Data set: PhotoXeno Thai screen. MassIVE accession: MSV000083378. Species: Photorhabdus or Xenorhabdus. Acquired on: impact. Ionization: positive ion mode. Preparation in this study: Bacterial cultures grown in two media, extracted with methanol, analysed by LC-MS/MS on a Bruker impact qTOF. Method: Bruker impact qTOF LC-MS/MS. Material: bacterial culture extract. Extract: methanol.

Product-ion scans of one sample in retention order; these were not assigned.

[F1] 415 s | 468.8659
BIG PEAKS: [100.1110 142.0857 156.1014 326.2438 340.2599 354.2751]
MID-SIZE PEAKS: [112.0862 114.0904 128.1064 185.1645 199.1805 210.1492 213.1601 227.1756 239.1870 241.1913 269.1866 283.7175 290.7260 327.2474 341.2630 347.2679 347.7689 355.2787 368.2911 410.8168 411.3203 453.3429]

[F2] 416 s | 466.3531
BIG PEAKS: [100.1110 142.0860 326.2438 340.2597 354.2755]
MID-SIZE PEAKS: [101.1145 112.0861 114.0904 128.1063 156.1017 185.1650 199.1806 210.1483 213.1602 227.1759 239.1872 241.1912 269.1866 283.7181 290.7254 341.2628 347.2684 347.7685 368.2908 410.8174 411.3194]
SMALL PEAKS: [355.2773 453.3430]

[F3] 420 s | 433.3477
BIG PEAKS: [100.1110]
MID-SIZE PEAKS: [128.1064 156.1015 354.2752 368.2907 433.3516]
SMALL PEAKS: [101.1142 112.0860 114.0906 142.0856 157.1055 199.1805 213.1964 224.1648 227.1753 239.1863 241.1915 248.1984 258.2289 283.2021 311.7492 313.2598 320.2683 355.2784 369.2938 375.2993 382.3062 385.3285]

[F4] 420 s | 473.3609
BIG PEAKS: [100.1110 156.1013 340.2596 354.2752]
MID-SIZE PEAKS: [112.0858 114.0906 128.1064 142.0858 185.1648 199.1807 210.1488 213.1596 225.1705 227.1755 234.1832 239.1865 241.1917 290.7255 297.7339 326.2440 341.2628 355.2793 361.2834 368.2904 417.8253 418.3266]
SMALL PEAKS: [224.1647 283.2019]

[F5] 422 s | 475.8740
BIG PEAKS: [100.1110 156.1017 340.2599 354.2755]
MID-SIZE PEAKS: [112.0861 114.0904 128.1065 142.0858 185.1647 213.1599 224.1649 227.1754 239.1866 241.1912 269.1863 290.7256 297.7338 326.2440 341.2631 354.7772 368.2907 417.8250 418.3270]
SMALL PEAKS: [101.1141 199.1804 210.1491 234.1834 355.2787]

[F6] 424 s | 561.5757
BIG PEAKS: [102.0666 124.0803 133.0855 146.0930 155.0979 177.1127 221.1391]
MID-SIZE PEAKS: [144.0768 146.0269 166.0895 168.1070 188.1036 190.1195 199.1261 210.1175 225.1718 227.1754 232.1291 243.1518 265.1652 340.2602 368.2578 368.2715 416.8035 417.3091 423.8130 433.3543 557.8510]

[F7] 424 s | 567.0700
BIG PEAKS: [102.0664 124.0795 133.0854 177.1122]
MID-SIZE PEAKS: [146.0938 155.0985 168.1071 188.1040 190.1198 199.1253 221.1380 243.1513 265.1638 309.1905 423.8123 426.3254]
SMALL PEAKS: [117.0905 131.0697 144.0764 166.0900 175.0957 210.1165 212.1333 232.1301 368.2700 424.3096 564.8578 565.3635]

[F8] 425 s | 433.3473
BIG PEAKS: [100.1110 128.1062 156.1016 354.2752]
MID-SIZE PEAKS: [199.1805 227.1756 258.2290 283.2017 320.2681 355.2783 385.3288 433.3518]
SMALL PEAKS: [101.1140 114.0904 129.1068 141.1131 142.0862 157.1052 200.1844 213.1964 224.1646 228.1788 241.1914 255.2071 320.7690 368.2912 382.3064 386.3313]

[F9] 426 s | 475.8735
BIG PEAKS: [100.1110 142.0857 156.1015 340.2597 354.2752]
MID-SIZE PEAKS: [102.0663 112.0861 114.0905 124.0800 128.1065 133.0855 185.1646 199.1802 213.1599 227.1756 239.1870 269.1861 290.7257 326.2438 341.2625 355.2780 368.2904 417.8253 418.3268]
SMALL PEAKS: [210.1488 224.1642 241.1912 354.7767]

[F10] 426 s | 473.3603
BIG PEAKS: [100.1110 142.0858 156.1017 340.2595 354.2751]
MID-SIZE PEAKS: [112.0858 114.0909 128.1064 185.1646 199.1810 213.1601 227.1755 239.1867 241.1911 269.1866 290.7258 326.2437 341.2623 354.7769 355.2780 368.2911 417.8254]
SMALL PEAKS: [133.0856 210.1487 224.1645 234.1841 283.2014 418.3268]

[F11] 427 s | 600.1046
BIG PEAKS: [102.0664 124.0799 133.0852 155.0984 177.1122 221.1384]
MID-SIZE PEAKS: [144.0762 146.0934 168.1070 190.1196 199.1252 243.1514 265.1649 309.1916]
SMALL PEAKS: [111.0720 117.0898 131.0693 134.0888 166.0903 175.0961 178.1163 188.1031 210.1156 232.1294 279.8400 326.2439 340.2593 353.2173]

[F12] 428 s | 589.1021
BIG PEAKS: [102.0664 124.0803 133.0853 146.0928 155.0985 177.1122 221.1390 586.4530]
MID-SIZE PEAKS: [117.0907 144.0770 166.0898 168.1061 190.1196 199.1254 210.1172 243.1528 265.1657 302.1491 309.1897 540.2816 587.4548]
SMALL PEAKS: [134.0886 146.0263 175.0963 188.1036 232.1307 541.2828 582.4504]

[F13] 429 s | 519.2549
BIG PEAKS: [100.1109 102.0663 124.0799 133.0849 177.1119]
MID-SIZE PEAKS: [114.0904 128.1048 129.1022 142.0856 144.0760 146.0930 155.0982 156.1012 166.0898 188.1029 196.1331 210.1172 213.1596 227.1755 326.2449 340.2603 354.2740]
SMALL PEAKS: [185.1639 199.1805 210.1496 371.7944 453.3412 467.3559]

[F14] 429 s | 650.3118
BIG PEAKS: [102.0664 124.0795 133.0852 144.0762 166.0899 177.1124]
MID-SIZE PEAKS: [117.0906 146.0931 155.0986 159.0924 188.1028 210.1166 221.1385 232.1296 254.1428 371.7930 648.4356]
SMALL PEAKS: [129.1010 131.0694 134.0891 168.1068 221.1190 235.7923 265.1441 275.2078 276.1548 315.1710 372.2959]

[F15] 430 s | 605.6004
BIG PEAKS: [102.0664 124.0798 133.0854 146.0934 177.1119 327.2471]
MID-SIZE PEAKS: [117.0900 144.0757 155.0984 160.0431 166.0900 168.1073 188.1022 190.1198 199.1253 210.1184 221.1390 232.1277 243.1517 265.1690 302.1509 326.2464 328.2498 371.7906 440.3342 441.3335 449.8392 540.2830]

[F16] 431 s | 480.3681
BIG PEAKS: [100.1109 156.1014 340.2594]
MID-SIZE PEAKS: [112.0860 128.1064 142.0860 224.1642 227.1752 239.1865 241.1912 283.2018 297.7333 354.2753 355.2780 361.2831 361.7849 368.2905 382.3063 424.8330 425.3348]
SMALL PEAKS: [101.1143 185.1653 199.1808 213.1592 234.1834 298.2350 341.2627 467.3595]

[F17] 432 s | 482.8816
BIG PEAKS: [100.1110 156.1015 354.2752]
MID-SIZE PEAKS: [112.0863 128.1063 142.0857 199.1806 224.1649 227.1751 234.1836 239.1867 241.1912 283.2021 297.7335 340.2599 361.2835 361.7850 368.2910 424.8337 425.3352]
SMALL PEAKS: [101.1142 157.1049 213.1603 298.2352 304.7405 355.2786 382.3059 467.3589]

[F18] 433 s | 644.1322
BIG PEAKS: [102.0664 124.0798 133.0855 177.1123 221.1381]
MID-SIZE PEAKS: [117.0903 146.0932 155.0984 166.0902 168.1068 188.1039 190.1201 199.1258 243.1517 265.1653 326.2452]
SMALL PEAKS: [131.0703 144.0761 175.0960 178.1158 210.1157 212.1327 232.1307 287.1777 306.7405 309.1915 334.1414 439.3299]

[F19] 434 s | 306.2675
BIG PEAKS: [129.1019 275.2083]
MID-SIZE PEAKS: [95.0845 101.1063 109.1001 130.0854 147.1124 257.1965 258.1826 297.7351]
SMALL PEAKS: [97.0638 97.0999 104.0521 105.0697 107.0836 119.0853 121.1003 123.1165 130.1042 133.1015 165.1632 186.1345 195.1512 242.1868 260.1945 276.2111 292.2638 298.2343]

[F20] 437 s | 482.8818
BIG PEAKS: [100.1110 156.1015 340.2600 354.2753]
MID-SIZE PEAKS: [102.0664 112.0857 114.0907 128.1063 133.0853 142.0859 199.1807 227.1758 239.1869 241.1911 283.2024 297.7332 361.2834 368.2909 424.8334]
SMALL PEAKS: [124.0801 177.1118 213.1601 224.1648 269.1862 341.2635 355.2790 361.7864 482.8871]

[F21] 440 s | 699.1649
BIG PEAKS: [133.0853 177.1125 326.2441 340.2600 453.3434]
MID-SIZE PEAKS: [102.0660 117.0900 124.0800 144.0768 146.0935 155.0985 166.0910 168.1060 188.1041 190.1215 199.1248 221.1392 232.1279 265.1633 327.2462 341.2629 439.3262 449.8585 454.3483 566.4267]
SMALL PEAKS: [131.0701 210.1165 243.1518]

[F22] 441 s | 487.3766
BIG PEAKS: [100.1111 156.1017 354.2752]
MID-SIZE PEAKS: [112.0863 128.1065 199.1807 224.1648 227.1755 239.1872 241.1915 283.2016 304.7415 355.2791 368.2915 368.7931 382.3066 431.8416 432.3432]
SMALL PEAKS: [101.1142 133.0852 157.1051 225.1691 255.2067 305.2436 369.2946 432.8442 481.3752 487.3818]

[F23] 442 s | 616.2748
BIG PEAKS: [102.0666 124.0801 133.0854 301.1190]
MID-SIZE PEAKS: [100.1106 132.0650 144.0774 146.0934 155.0984 159.0922 166.0903 177.1121 271.1479 299.1422 317.1163 318.1450 340.2601]
SMALL PEAKS: [117.0902 130.0641 131.0697 134.0887 168.1069 170.0607 186.0581 188.1040 221.1385 302.1225 616.2788]

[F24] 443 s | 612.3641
BIG PEAKS: [102.0665 124.0800 133.0854 146.0931 177.1123 318.1452]
MID-SIZE PEAKS: [144.0765 155.0987 159.0919 166.0899 168.1069 188.1031 190.1202 199.1255 210.1164 221.1386 243.1515 265.1648 276.1346 299.1418 300.1700 301.1193 340.2597 610.0065 610.3407]
SMALL PEAKS: [117.0902 232.1307 389.2187]

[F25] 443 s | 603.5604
BIG PEAKS: [102.0666 124.0799 133.0854 146.0934 155.0985 177.1122]
MID-SIZE PEAKS: [117.0899 144.0774 159.0924 166.0902 168.1069 188.1035 190.1208 199.1253 210.1165 221.1385 232.1298 243.1512 265.1657 276.1351 315.1716 389.2185 519.2603]
SMALL PEAKS: [131.0693 134.0888 175.0959 254.1417 309.1898]

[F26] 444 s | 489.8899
BIG PEAKS: [100.1110 156.1017 354.2751]
MID-SIZE PEAKS: [112.0861 128.1066 199.1806 224.1647 227.1754 239.1865 241.1912 283.2012 304.7413 340.2600 368.2913 368.7920 382.3065 431.8415 432.3420]
SMALL PEAKS: [101.1139 142.0860 157.1046 213.1599 255.2069 305.2426 355.2784 369.2936 481.3745 489.8944]

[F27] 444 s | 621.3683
BIG PEAKS: [102.0665 124.0798 133.0853 146.0936 155.0985 177.1125 221.1387]
MID-SIZE PEAKS: [117.0906 144.0767 166.0896 168.1069 188.1029 190.1202 199.1254 210.1160 243.1514 265.1649]
SMALL PEAKS: [131.0709 134.0890 175.0964 178.1170 212.1326 232.1295 235.7936 254.1420 309.1900 318.1448 427.2550]

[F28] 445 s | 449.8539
BIG PEAKS: [100.1116 102.0667 124.0803 129.1019 384.8012 385.3047 449.8560]
MID-SIZE PEAKS: [112.0757 128.1054 130.1067 132.0652 133.0858 147.1119 155.0995 156.1014 177.1135 221.1387 243.1823 257.1989 263.1052 275.2084 299.7305 306.7389 354.2728 375.7968 376.2997 385.8038 440.8517]

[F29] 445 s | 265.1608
BIG PEAKS: [144.0443 220.1113]
MID-SIZE PEAKS: [103.0530 104.0520 116.0483 118.0641 129.1019 130.0638 131.0476 191.0844 205.0872 221.1150]
SMALL PEAKS: [95.0837 109.1005 115.0532 121.0631 130.0866 142.0662 145.0482 192.0923 193.0997 195.1472 202.0770 203.0859 204.0884 206.0923 218.0983 219.1056]

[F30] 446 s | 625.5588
BIG PEAKS: [102.0665 124.0799 133.0853 146.0934 177.1121 221.1385]
MID-SIZE PEAKS: [117.0905 144.0767 155.0989 166.0908 168.1071 188.1032 190.1201 199.1251 232.1306 243.1522 265.1652]
SMALL PEAKS: [131.0702 134.0887 175.0954 210.1162 212.1325 254.1428 276.1559 300.7391 309.1918 328.1875 427.2543]

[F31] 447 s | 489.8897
BIG PEAKS: [100.1110 156.1015 354.2756]
MID-SIZE PEAKS: [101.1144 102.0665 124.0803 128.1066 133.0853 142.0859 199.1802 227.1755 241.1909 283.2018 300.7387 301.2409 304.7408 340.2601 355.2782 368.2915]
SMALL PEAKS: [112.0857 114.0906 177.1121 224.1645 239.1860 369.2939 382.3069 431.8415 489.8955]

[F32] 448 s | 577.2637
BIG PEAKS: [100.1110 102.0664 124.0800 133.0854 146.0934]
MID-SIZE PEAKS: [104.0522 132.0654 144.0765 155.0987 166.0900 168.1070 177.1124 199.1807 227.1752 263.1069 287.1752 315.1704 340.2594]
SMALL PEAKS: [114.0905 117.0904 128.1060 131.0692 134.0891 156.1017 188.1031 202.0866 333.1449 341.2634]

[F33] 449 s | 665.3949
BIG PEAKS: [102.0664 124.0800 133.0855 146.0930 177.1127 317.2801]
MID-SIZE PEAKS: [117.0901 144.0764 155.0983 166.0903 168.1072 188.1034 190.1204 199.1252 210.1162 221.1388 232.1292 243.1519 254.1422 265.1654 293.7306 300.7386 301.2396 318.2843 472.8120 473.3134 489.8939]
SMALL PEAKS: [131.0700]

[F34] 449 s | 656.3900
BIG PEAKS: [102.0665 124.0800 133.0854 177.1125 293.7314]
MID-SIZE PEAKS: [117.0898 144.0767 146.0929 155.0990 166.0904 168.1072 188.1030 190.1198 199.1248 210.1169 221.1389 232.1293 243.1507 254.1443 265.1640 270.1495 294.2322 309.1897 317.2799 326.2436 439.3269 465.8053 466.3055]

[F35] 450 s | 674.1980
BIG PEAKS: [102.0665 124.0799 133.0853 146.0929 177.1122 221.1383]
MID-SIZE PEAKS: [117.0901 144.0759 155.0986 166.0900 168.1071 188.1029 190.1203 199.1248 210.1168 232.1292 243.1516 254.1432 265.1654 293.7315 294.2317 326.2433 340.2595 384.8018 453.3441]
SMALL PEAKS: [131.0700 328.2226 441.3067]

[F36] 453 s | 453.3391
BIG PEAKS: [100.1111 196.1333 340.2600]
MID-SIZE PEAKS: [185.1652 199.1806 210.1489 213.1597 227.1758 341.2624 453.3436]
SMALL PEAKS: [100.0751 101.1144 114.0908 128.0696 128.1066 129.1011 142.0864 147.1113 156.1014 166.0862 181.1085 186.1675 197.1361 200.1859 211.1515 228.1785 241.1917 282.2412]

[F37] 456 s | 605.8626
BIG PEAKS: [102.0663 124.0798 133.0854 146.0932 177.1119]
MID-SIZE PEAKS: [117.0905 144.0768 155.0981 166.0896 168.1067 188.1031 190.1191 199.1254 221.1385 243.1508 265.1646]
SMALL PEAKS: [111.0724 113.0586 131.0696 134.0884 175.0974 193.1109 210.1162 212.1337 232.1300 309.1931 358.2164 372.2313]

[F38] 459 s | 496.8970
BIG PEAKS: [100.1109 156.1012 354.2750]
MID-SIZE PEAKS: [101.1142 102.0664 124.0799 128.1067 133.0849 227.1759 241.1909 355.2792 368.2900 496.9013]
SMALL PEAKS: [114.0916 117.0895 142.0860 146.0935 155.0985 157.1050 177.1131 199.1810 213.1968 224.1629 283.2021 369.2937 382.3048 383.8195 481.3762]

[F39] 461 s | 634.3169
BIG PEAKS: [159.0919]
MID-SIZE PEAKS: [102.0666 124.0800 133.0853 160.0950 315.1706]
SMALL PEAKS: [116.0698 117.0903 129.1013 132.0798 141.1017 144.0766 146.0934 166.0902 168.1078 177.1124 188.1027 202.0863 220.0970 272.1753 275.2081 285.1239 300.1711 302.1497 316.1740 333.1811 519.2606 632.4407]

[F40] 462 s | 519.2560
BIG PEAKS: [102.0665 124.0799 133.0855]
MID-SIZE PEAKS: [100.1105 129.1009 144.0773 146.0938 147.1120 155.0984 156.1010 159.0926 166.0906 177.1126 340.2590]
SMALL PEAKS: [111.0723 115.0748 117.0902 128.1064 130.0848 131.0725 142.0863 178.1146 221.1380 227.1759 246.1826 260.0912 300.7362 373.1770]

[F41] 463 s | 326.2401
BIG PEAKS: [238.1100 268.1208 298.1318]
MID-SIZE PEAKS: [114.0906 129.1017 185.1651 201.0892 208.1008 209.1072 215.1085 229.1043 239.1174 245.1187 247.1169 250.1093 257.1187 259.1162 275.1274 280.1229 289.1272]
SMALL PEAKS: [100.0750 105.0332 202.0986 227.1087 246.1217 269.1270 277.1285 299.2948]

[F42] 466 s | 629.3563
BIG PEAKS: [102.0663 124.0798 133.0854 146.0934 177.1122 340.2592]
MID-SIZE PEAKS: [100.1110 117.0902 144.0762 155.0987 166.0900 168.1069 188.1034 190.1197 199.1252 221.1381 328.1865 341.2625 467.3605 626.4836]
SMALL PEAKS: [131.0699 175.0961 178.1161 243.1508 265.1637 354.2749 441.2710 627.4867]

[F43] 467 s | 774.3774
BIG PEAKS: [102.0670 124.0801 133.0856 177.1126]
MID-SIZE PEAKS: [117.0910 129.1026 131.0709 144.0770 146.0928 155.0999 159.0935 166.0903 168.1069 188.1031 232.1303 279.8211 326.2420]
SMALL PEAKS: [113.0578 122.0637 134.0883 175.0962 193.1109 210.1168 212.1321 221.1186 221.1401 254.1435 306.7390]

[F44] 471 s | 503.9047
BIG PEAKS: [100.1110 102.0667 124.0802 133.0854 146.0936 147.1126 368.2907]
MID-SIZE PEAKS: [128.1059 129.1014 130.0851 134.0892 144.0773 155.0988 156.1018 168.1063 177.1125 221.1382 241.1914 332.2592 354.2775 369.2948 501.3639 503.9070]
SMALL PEAKS: [210.1152 213.1954 340.2599 396.2873 502.3694]

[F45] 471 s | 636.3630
BIG PEAKS: [102.0664 124.0803 133.0854 146.0934 177.1124]
MID-SIZE PEAKS: [117.0905 144.0766 155.0987 166.0900 168.1069 188.1038 190.1201 199.1254 210.1165 221.1389 342.2021]
SMALL PEAKS: [131.0700 134.0890 212.1329 225.1226 232.1308 243.1513 254.1429 258.1458 265.1648 309.1913 389.1858 455.2868]

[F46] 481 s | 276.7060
BIG PEAKS: [220.0878]
MID-SIZE PEAKS: [192.0930 203.0868 205.1006 232.1340 233.1355 235.1133]
SMALL PEAKS: [100.0755 105.0320 105.0700 114.0904 115.0534 129.1005 131.0516 142.0403 150.1319 185.1660 186.1678 190.0789 191.0847 193.1028 197.1276 202.0762 204.0959 221.0934 235.1347 240.1663 263.1102]

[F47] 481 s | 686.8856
BIG PEAKS: [102.0665 124.0802 133.0853 146.0934 177.1123 453.3432]
MID-SIZE PEAKS: [117.0905 144.0762 155.0990 166.0911 168.1071 175.0966 188.1022 190.1199 199.1253 210.1164 221.1389 243.1513 265.1650 318.1463 326.2442 328.2254 340.2595 356.2182 454.3463 469.3004]
SMALL PEAKS: [345.1778 582.3881]

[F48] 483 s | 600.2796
BIG PEAKS: [100.1111 102.0666 124.0802 133.0854]
MID-SIZE PEAKS: [117.0903 144.0756 146.0934 155.0985 166.0894 168.1073 177.1124 241.1918 368.2911]
SMALL PEAKS: [111.0723 115.0750 131.0690 188.1034 190.1203 198.2195 199.1264 210.1181 210.1480 213.1976 216.2313 221.1384 301.1193 369.2935 481.3748]

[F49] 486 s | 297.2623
BIG PEAKS: [208.0883 236.0833]
MID-SIZE PEAKS: [107.0481 109.1004 198.2219 219.0801 221.0963 237.0869 251.1073]
SMALL PEAKS: [95.0840 97.0996 115.0529 121.0277 121.1003 123.1158 129.1016 135.1174 142.0409 178.0773 191.0868 193.1008 203.0844 207.0813 209.0936 220.0865 252.1092 279.1006 279.7477]

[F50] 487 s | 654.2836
BIG PEAKS: [102.0666 124.0797 133.0856 146.0935 177.1122 654.2891]
MID-SIZE PEAKS: [117.0899 144.0768 155.0987 166.0901 168.1068 188.1046 221.1384 541.2433]
SMALL PEAKS: [111.0726 113.0585 115.0742 131.0697 134.0887 175.0944 190.1203 198.2221 199.1250 210.1173 216.2314 225.1246 309.1591 355.1638]

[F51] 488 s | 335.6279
BIG PEAKS: [100.1108]
MID-SIZE PEAKS: [114.0907 129.1018 185.1646]
SMALL PEAKS: [95.0903 100.0743 101.1138 103.0508 105.0695 110.0795 111.1168 124.0876 130.0636 137.0273 142.0888 143.1198 150.1299 154.0856 170.0589 171.1497 182.1171 197.1366 199.1784 203.0829 213.1598 235.1801 312.2276 326.2447]
